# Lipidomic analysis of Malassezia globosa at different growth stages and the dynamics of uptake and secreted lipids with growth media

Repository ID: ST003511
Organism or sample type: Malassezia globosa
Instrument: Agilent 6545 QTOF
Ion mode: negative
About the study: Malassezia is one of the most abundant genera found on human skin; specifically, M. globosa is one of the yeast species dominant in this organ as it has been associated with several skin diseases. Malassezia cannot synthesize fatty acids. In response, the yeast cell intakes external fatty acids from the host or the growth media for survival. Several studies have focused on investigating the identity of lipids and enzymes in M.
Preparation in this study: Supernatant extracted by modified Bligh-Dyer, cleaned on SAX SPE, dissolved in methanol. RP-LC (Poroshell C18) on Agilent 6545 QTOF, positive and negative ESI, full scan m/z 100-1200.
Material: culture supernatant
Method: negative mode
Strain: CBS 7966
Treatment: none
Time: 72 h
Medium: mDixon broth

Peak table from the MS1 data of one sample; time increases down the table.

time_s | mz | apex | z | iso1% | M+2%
533 | 451.294 | 1.8e3 | - | - | -
533 | 445.320 | 1.1e3 | - | - | -
534 | 115.921 | 1.8e3 | - | - | -
534 | 139.007 | 1.3e3 | - | - | -
534 | 263.035 | 9.0e2 | - | - | -
535 | 246.065 | 8.9e2 | - | - | -
536 | 132.923 | 1.6e3 | - | - | -
536 | 489.318 | 1.1e3 | - | - | -
536 | 281.250 | 9.0e2 | - | - | -
536 | 235.023 | 1.1e3 | - | - | -
536 | 177.016 | 1.0e3 | - | - | -
537 | 107.025 | 1.2e3 | - | - | -
537 | 173.011 | 1.2e3 | - | - | -
537 | 231.012 | 1.0e3 | - | - | -
538 | 221.023 | 9.5e2 | - | - | -
538 | 160.009 | 9.3e2 | - | - | -
539 | 513.328 | 9.1e2 | - | - | -
539 | 247.024 | 1.6e3 | - | - | -
539 | 671.528 | 1.2e3 | 1 | 61 | -
540 | 500.313 | 1.1e3 | - | - | -
540 | 461.312 | 9.9e2 | - | - | -
541 | 174.828 | 1.2e3 | - | - | -
542 | 168.836 | 1.4e3 | - | - | -
542 | 219.028 | 1.6e3 | - | - | -
543 | 174.024 | 1.8e3 | - | - | -
543 | 262.039 | 9.9e2 | - | - | -
543 | 957.968 | 9.6e2 | - | - | -
543 | 261.042 | 9.0e2 | - | - | -
544 | 218.928 | 1.5e3 | - | - | -
544 | 230.014 | 9.4e2 | - | - | -
545 | 530.321 | 9.8e2 | - | - | -
545 | 139.007 | 1.2e3 | - | - | -
546 | 200.025 | 1.1e3 | - | - | -
547 | 311.297 | 1.4e3 | - | - | -
547 | 219.049 | 9.6e2 | - | - | -
548 | 429.287 | 1.5e3 | - | - | -
549 | 128.999 | 1.3e3 | - | - | -
549 | 155.017 | 1.1e3 | - | - | -
550 | 132.013 | 1.9e3 | - | - | -
550 | 206.015 | 1.3e3 | - | - | -
